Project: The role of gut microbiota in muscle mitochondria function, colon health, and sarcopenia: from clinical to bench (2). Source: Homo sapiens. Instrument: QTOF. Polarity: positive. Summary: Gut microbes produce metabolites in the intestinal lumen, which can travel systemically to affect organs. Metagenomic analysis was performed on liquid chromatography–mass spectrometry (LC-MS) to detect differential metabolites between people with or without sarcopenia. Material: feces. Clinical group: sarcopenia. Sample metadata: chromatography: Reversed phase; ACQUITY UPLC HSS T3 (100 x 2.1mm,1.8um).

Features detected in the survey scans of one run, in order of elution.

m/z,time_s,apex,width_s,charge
229.1,482,2.5e2,4,-
335.2,484,8.9e2,11,-
181.0,485,1.7e3,101,-
453.2,486,6.4e2,3,-
328.3,486,3.8e2,5,-
432.2,486,9.7e2,3,-
119.1,486,4.6e2,4,-
89.1,486,3.1e2,3,-
349.2,487,4.4e2,5,-
311.2,487,4.3e2,66,-
457.3,487,4.1e2,8,-
159.0,487,4.5e2,16,-
339.3,489,6.5e2,2,-
316.3,489,5.2e2,5,-
484.2,489,4.4e2,2,-
159.0,489,3.8e2,6,-
393.3,490,5.0e2,2,-
478.2,490,3.8e2,2,-
595.3,490,3.8e2,2,-
299.3,490,3.6e2,2,-
541.2,490,3.3e2,2,-
81.0,492,3.5e2,8,-
413.3,492,6.8e2,4,-
108.0,493,5.2e2,77,-
229.1,493,3.8e2,12,-
241.0,494,3.3e2,15,-
393.3,495,8.7e2,3,-
353.3,496,4.5e2,4,-
418.4,497,7.8e2,6,-
500.3,498,6.6e2,3,-
892.5,498,6.5e2,2,-
415.3,498,6.3e2,3,-
417.3,498,5.7e2,8,-
457.3,498,4.8e2,11,-
718.3,498,4.1e2,2,-
286.3,498,6.5e2,10,-
316.3,498,2.8e2,2,-
159.0,499,3.2e2,3,-
408.3,500,1.2e3,4,-
413.3,500,8.7e2,4,-
852.6,500,4.2e2,2,-
455.3,501,1.5e3,4,1
476.3,501,1.2e3,3,1
289.2,501,5.4e2,3,-
460.3,502,1.7e3,3,-
897.7,502,1.3e3,2,1
461.3,502,8.5e2,3,-
332.3,502,4.1e2,67,-
595.3,502,3.5e2,6,-
314.3,503,1.1e3,52,-
441.3,503,3.3e2,6,-
482.3,503,3.1e2,4,-
269.2,503,2.6e2,11,-
297.2,503,1.7e3,67,1
95.1,503,3.1e2,3,-
546.4,504,1.3e3,5,1
482.4,505,2.7e2,4,-
159.0,505,3.3e2,14,-
320.2,506,4.7e2,17,-
385.3,507,4.9e2,4,-
241.0,507,2.9e2,4,-
89.1,508,2.8e2,10,-
356.4,508,1.3e3,6,-
424.3,509,1.8e3,3,1
446.3,509,6.4e2,4,-
454.3,509,1.8e3,3,1
476.3,509,8.3e2,3,-
552.2,509,3.9e2,2,-
531.3,510,5.7e2,3,-
392.2,510,3.2e2,2,-
400.4,510,3.1e2,3,-
415.2,511,1.1e3,3,-
437.2,511,7.9e2,3,-
207.2,511,2.8e2,6,-
472.3,512,3.1e2,4,-
263.0,513,7.0e2,16,-
391.2,513,3.1e2,4,-
181.0,515,1.3e3,18,-
457.3,515,3.9e2,10,-
159.0,515,3.6e2,3,-
163.1,516,6.1e2,53,-
515.3,516,4.3e2,16,-
81.0,516,3.7e2,19,-
229.1,517,3.3e2,15,-
158.0,517,6.1e2,107,-
410.3,517,5.8e2,4,-
291.2,517,3.5e2,10,-
495.3,517,3.1e2,2,-
245.2,518,1.2e3,3,-
445.3,518,3.8e2,3,-
526.4,519,2.6e2,7,-
498.3,520,6.8e2,4,-
475.3,520,3.8e2,12,-
457.3,520,3.4e2,3,-
595.3,521,4.2e2,6,-
492.2,521,7.3e2,4,-
313.3,521,6.2e2,3,-
929.6,521,4.6e2,2,-
300.3,521,3.0e2,3,-
459.3,522,7.0e2,10,-
302.3,522,4.1e2,7,-
441.3,522,7.6e2,10,-
410.3,523,3.3e2,2,-
400.3,523,2.9e2,3,-
189.1,524,3.2e2,8,-
309.2,524,3.0e2,5,-
487.4,524,6.6e2,7,-
411.4,525,8.9e2,7,-
291.2,525,3.1e2,3,-
517.3,525,7.7e2,9,-
506.4,525,2.5e2,3,-
496.3,526,1.4e3,4,1
412.4,526,3.2e2,5,-
518.3,527,3.8e2,6,-
429.4,527,3.3e2,5,-
89.1,528,3.6e2,14,-
600.4,529,4.0e2,18,-
335.2,529,4.7e2,13,-
298.2,530,3.6e2,10,-
371.3,531,4.3e2,2,-
339.0,532,3.7e2,7,-
337.2,532,1.1e3,15,-
501.4,532,6.9e2,16,-
353.3,532,5.2e2,3,-
369.3,533,7.3e2,3,-
393.3,533,7.1e2,3,-
415.3,533,5.5e2,3,-
409.3,533,5.2e2,3,-
159.0,533,3.6e2,10,-
279.2,534,1.3e3,77,-
425.3,535,5.8e2,23,-
483.3,535,4.6e2,2,-
207.2,535,3.2e2,15,-
457.3,536,8.4e2,4,-
320.2,536,3.4e2,14,-
390.1,536,6.6e2,3,-
475.3,536,5.9e2,4,-
410.1,536,5.6e2,3,-
83.0,537,3.5e2,4,-
480.3,539,8.7e2,4,-
502.3,539,4.9e2,2,-
159.0,540,3.0e2,4,-
393.3,540,1.8e3,4,1
499.4,540,3.6e2,5,-
353.3,541,7.2e2,3,-
349.3,541,5.0e2,7,-
407.3,541,3.3e2,2,-
374.4,541,2.5e2,3,-
389.3,541,1.5e3,8,-
482.3,541,3.8e2,8,-
460.3,542,1.8e3,4,1
459.3,542,4.3e2,9,-
457.3,542,2.9e2,2,-
517.3,542,4.3e2,6,-
441.3,542,4.2e2,4,-
298.2,542,2.8e2,6,-
452.3,543,5.5e2,17,-
401.3,543,5.8e2,3,-
427.4,544,1.3e3,4,1
441.3,544,4.3e2,7,-
409.3,544,3.6e2,2,-
468.3,545,3.8e2,6,-
280.2,545,2.5e2,4,-
429.3,546,2.7e2,3,-
277.2,548,3.7e2,5,-
207.2,548,2.9e2,4,-
373.3,549,1.4e3,3,1
89.1,549,3.5e2,6,-
159.0,549,3.3e2,9,-
499.4,550,3.2e2,2,-
351.2,550,3.2e2,13,-
105.0,551,1.1e3,79,-
530.9,551,2.4e2,5,-
415.3,552,8.9e2,4,-
358.4,553,1.7e3,5,1
502.4,553,1.4e3,7,-
402.4,553,3.6e2,4,-
417.3,553,3.3e2,3,-
423.3,554,2.8e2,4,-
468.3,554,4.6e2,4,-
570.9,554,3.3e2,9,-
383.3,555,5.8e2,4,-
207.2,555,3.2e2,6,-
461.4,555,8.9e2,7,1
317.2,555,7.6e2,3,-
295.2,556,1.1e3,4,-
277.2,556,4.8e2,4,-
503.4,556,2.9e2,3,-
485.3,556,4.4e2,22,-
165.1,557,5.4e2,9,-
335.2,557,4.6e2,51,-
322.3,557,5.0e2,3,-
405.3,557,3.4e2,15,-
445.3,558,4.4e2,25,-
163.1,559,5.9e2,49,-
464.3,559,4.0e2,4,-
499.4,559,3.4e2,5,-
281.2,560,3.9e2,7,-
229.1,560,4.0e2,58,-
317.2,561,3.6e2,2,-
532.3,561,6.1e2,5,-
457.3,563,7.1e2,3,-
417.3,563,6.4e2,7,-
529.9,563,6.3e2,141,-
439.3,563,6.2e2,3,-
159.0,563,4.0e2,25,-
342.3,564,6.7e2,3,-
89.1,565,3.3e2,9,-
482.4,566,3.4e2,8,-
391.2,567,1.1e3,4,-
317.2,567,1.1e3,4,-
411.3,567,6.3e2,4,-
223.2,568,8.0e2,5,-
351.2,568,3.0e2,4,-
570.9,568,2.7e2,3,-
207.2,568,3.8e2,10,-
694.1,569,2.7e2,5,-
452.3,570,3.0e2,7,-
281.2,570,2.9e2,5,-
80.9,570,5.5e2,59,-
444.4,570,3.1e2,2,-
455.3,571,5.1e2,3,-
461.4,571,3.2e2,2,-
293.2,571,2.5e2,6,-
501.4,571,1.6e3,6,-
415.3,571,6.8e2,3,-
330.3,571,6.5e2,4,-
425.3,571,6.0e2,4,-
321.2,571,3.0e2,8,-
457.3,571,2.5e2,3,-
395.3,572,3.6e2,2,-
330.3,572,3.2e2,3,-
320.2,572,3.0e2,8,-
502.4,573,4.5e2,5,-
149.0,574,9.3e2,5,-
349.3,574,3.6e2,11,-
301.1,574,1.2e3,4,-
108.0,574,7.8e2,60,-
207.2,574,3.3e2,6,-
436.3,575,7.9e2,3,-
303.2,575,4.0e2,2,-
285.2,575,3.4e2,2,-
419.3,575,1.4e3,3,1
349.3,575,4.0e2,6,-
570.5,576,3.2e2,7,-
319.2,577,1.8e3,60,1
205.1,577,7.8e2,53,-
89.1,577,3.3e2,8,-
279.2,578,9.3e2,14,-
499.4,578,9.2e2,4,-
395.3,578,5.2e2,4,-
476.3,578,1.0e3,3,1
341.2,578,5.1e2,5,-
281.2,578,3.7e2,9,-
481.3,579,3.1e2,5,-
526.4,580,3.3e2,14,-
482.4,580,2.8e2,4,-
455.3,581,3.1e2,2,-
385.3,582,3.6e2,12,-
207.2,582,3.5e2,3,-
570.9,582,3.0e2,5,-
371.3,583,5.7e2,2,-
517.3,583,5.7e2,5,-
429.3,583,5.5e2,5,-
499.4,583,2.8e2,2,-
471.3,584,6.8e2,3,-
459.3,584,4.3e2,16,-
472.3,584,3.8e2,2,-
331.1,584,6.0e2,3,-
505.3,584,3.3e2,3,-
359.3,585,1.2e3,4,-
562.4,585,7.0e2,2,-
597.4,585,3.8e2,4,-
485.3,585,3.3e2,12,-
264.3,585,9.4e2,3,-
515.3,585,8.5e2,2,-
306.3,585,5.7e2,3,-
441.3,585,3.6e2,5,-
428.4,585,3.2e2,7,-
342.3,586,7.8e2,4,-
595.3,587,3.1e2,12,-
333.2,587,2.7e2,3,-
461.4,588,2.8e2,5,-
124.0,589,2.8e2,4,-
223.2,589,2.5e2,7,-
349.3,589,1.5e3,2,-
228.1,589,5.2e2,47,-
163.1,589,5.1e2,46,-
207.2,589,3.5e2,6,-
482.4,589,3.1e2,6,-
574.4,590,8.3e2,6,1
405.3,590,3.4e2,4,-
590.4,590,3.5e2,3,-
345.2,591,1.3e3,3,-
427.2,591,5.1e2,7,-
283.3,591,1.2e3,5,-
372.3,591,4.2e2,2,-
481.3,591,3.7e2,2,-
335.2,591,3.2e2,8,-
553.3,592,1.1e3,3,1
385.3,592,3.1e2,7,-
350.3,593,4.8e2,6,-
552.3,593,4.5e2,2,-
159.0,593,3.6e2,45,-
333.2,593,3.2e2,2,-
495.3,594,4.1e2,3,-
501.4,595,8.2e2,4,1
397.3,596,7.0e2,2,-
346.3,596,6.3e2,3,-
455.3,596,3.9e2,3,-
333.2,597,2.9e2,7,-
229.1,598,3.9e2,34,-
732.5,598,2.7e2,3,-
552.3,598,8.9e2,3,-
688.5,598,4.9e2,9,-
427.2,599,1.1e3,4,-
390.3,599,3.5e2,2,-
207.2,600,3.6e2,6,-
524.4,600,3.2e2,6,-
644.5,601,1.2e3,6,1
385.3,601,3.5e2,6,-
461.4,602,2.8e2,10,-
605.4,603,3.8e2,6,-
600.5,604,1.4e3,6,1
441.3,604,8.3e2,3,-
419.3,604,5.8e2,3,-
80.9,604,4.3e2,35,-
94.0,605,4.6e2,312,-
343.2,605,1.9e3,3,-
556.4,605,1.8e3,7,1
281.2,605,1.3e3,4,-
561.4,605,5.6e2,6,-
299.3,606,1.1e3,4,-
485.3,606,5.9e2,12,-
455.3,606,4.5e2,5,-
344.3,606,1.4e3,4,-
627.3,606,8.2e2,4,1
721.2,607,1.4e3,3,1
723.2,607,5.5e2,2,-
355.3,607,5.2e2,3,-
186.1,607,2.4e2,3,-
517.4,607,8.1e2,7,-
702.5,607,5.4e2,3,-
658.5,608,9.7e2,4,-
358.3,608,3.5e2,2,-
663.4,609,3.3e2,4,-
614.4,609,1.6e3,4,1
473.3,609,1.1e3,8,1
283.3,609,6.4e2,12,-
619.4,609,5.5e2,3,-
445.3,609,5.4e2,14,-
489.3,609,3.5e2,4,-
429.3,610,1.6e3,7,1
425.4,610,4.2e2,6,-
385.3,610,4.0e2,14,-
408.4,611,3.9e2,3,-
575.4,611,3.3e2,3,-
570.4,611,8.0e2,4,-
305.2,611,6.0e2,37,-
195.1,611,3.0e2,8,-
424.4,612,1.8e3,7,-
380.3,612,9.1e2,7,-
441.4,612,1.1e3,4,1
385.3,612,8.2e2,8,-
297.2,612,4.1e2,17,-
336.3,612,3.4e2,5,-
570.5,612,3.1e2,5,-
423.4,612,3.0e2,2,-
239.1,612,2.8e2,6,-
443.4,613,1.1e3,4,1
341.3,613,3.8e2,5,-
461.4,613,1.4e3,4,1
419.3,614,1.9e3,6,-
618.4,614,4.1e2,2,-
363.3,614,2.9e2,6,-
574.3,616,1.1e3,4,1
557.3,616,4.6e2,5,-
420.3,616,4.6e2,6,-
579.3,616,4.9e2,3,-
130.2,617,5.3e2,62,-
469.3,620,3.7e2,4,-
280.3,621,1.6e3,3,-
336.3,621,4.5e2,4,-
419.3,621,3.6e2,2,-
436.3,621,1.6e3,4,1
295.2,621,3.1e2,6,-
570.9,621,2.4e2,5,-
429.3,622,5.1e2,4,-
387.3,622,3.0e2,2,-
485.3,623,3.0e2,5,-
300.3,624,1.5e3,3,-
403.3,624,1.1e3,3,-
404.3,624,1.1e3,3,-
570.5,624,3.2e2,8,-
441.3,625,4.6e2,10,-
601.4,625,5.9e2,11,-
617.5,625,3.6e2,12,-
538.4,626,8.5e2,9,1
600.4,627,1.2e3,10,-
618.4,628,4.7e2,4,-
